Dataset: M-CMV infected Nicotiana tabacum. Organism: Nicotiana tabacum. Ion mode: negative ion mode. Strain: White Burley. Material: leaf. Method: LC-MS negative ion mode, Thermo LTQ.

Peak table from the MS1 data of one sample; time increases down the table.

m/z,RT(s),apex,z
327.2,95,5.4e2,-
322.2,95,5.3e2,-
349.9,95,5.1e2,-
180.0,96,4.3e3,-
170.0,96,2.6e3,-
269.1,96,2.0e3,-
192.2,96,1.4e3,-
218.0,96,1.2e3,-
331.8,96,1.2e3,-
414.9,96,1.0e3,-
437.2,96,1.0e3,1
268.2,96,8.4e2,-
487.7,96,7.9e2,-
434.0,96,5.0e2,-
222.1,96,1.7e3,-
175.1,96,1.6e3,-
217.1,96,1.1e3,-
363.1,96,8.0e2,-
373.1,97,2.4e3,1
377.1,97,1.7e3,1
421.2,97,1.6e3,1
335.1,97,1.1e3,-
416.0,97,8.0e2,-
232.0,97,3.8e3,-
380.1,97,1.5e3,-
290.2,97,1.1e3,-
329.0,97,7.9e2,-
292.5,97,7.5e2,-
481.2,98,1.1e3,1
305.2,98,5.1e2,-
229.0,98,1.2e3,-
206.2,98,1.1e3,-
110.1,98,7.9e2,-
667.3,98,5.0e2,-
132.2,99,2.5e3,-
370.2,99,8.2e2,-
357.1,100,1.7e3,-
126.1,100,1.1e3,-
325.0,100,8.5e2,-
379.3,100,4.9e2,-
154.0,100,3.1e3,-
267.1,100,2.1e3,1
352.2,100,1.3e3,-
160.3,100,9.4e2,-
266.2,100,7.8e2,-
377.1,100,7.0e2,-
417.2,100,6.8e2,-
391.0,101,6.5e2,-
989.3,101,5.1e2,1
430.2,101,2.6e3,1
369.1,101,1.8e3,-
301.0,101,1.4e3,-
433.2,102,1.2e3,-
361.2,102,7.5e2,-
434.3,102,7.3e2,-
367.2,103,2.1e3,-
529.2,103,1.4e3,1
393.1,103,1.3e3,-
299.1,103,7.3e2,-
314.1,103,6.5e2,-
307.2,103,1.4e3,-
368.1,103,1.1e3,-
427.8,103,9.1e2,-
311.2,103,8.4e2,-
201.1,104,2.8e3,-
100.1,104,1.8e3,-
351.1,104,1.6e3,-
243.1,104,1.5e3,-
666.3,104,1.2e3,1
96.2,104,1.1e3,-
230.9,105,3.2e3,-
358.3,105,9.5e2,-
429.1,105,6.8e2,-
657.2,105,3.1e3,1
86.4,105,2.0e3,-
372.1,105,2.0e3,-
515.3,106,7.6e2,-
435.3,106,5.5e2,-
385.1,106,3.0e3,1
339.1,106,2.0e3,1
337.2,106,5.7e2,-
447.2,107,1.5e3,1
431.4,107,7.5e2,1
326.1,107,6.4e2,-
132.2,108,2.6e3,-
335.1,108,1.2e3,1
346.1,108,1.2e3,-
398.1,108,1.1e3,-
399.3,108,4.9e2,-
314.0,108,2.1e3,-
361.2,108,1.2e3,1
371.2,108,6.2e2,-
285.1,108,6.1e2,-
370.2,108,5.8e2,-
351.0,108,5.7e2,-
504.3,109,1.5e3,-
291.1,109,9.7e2,-
287.1,110,8.4e2,-
206.4,110,1.5e3,-
429.2,110,6.4e2,-
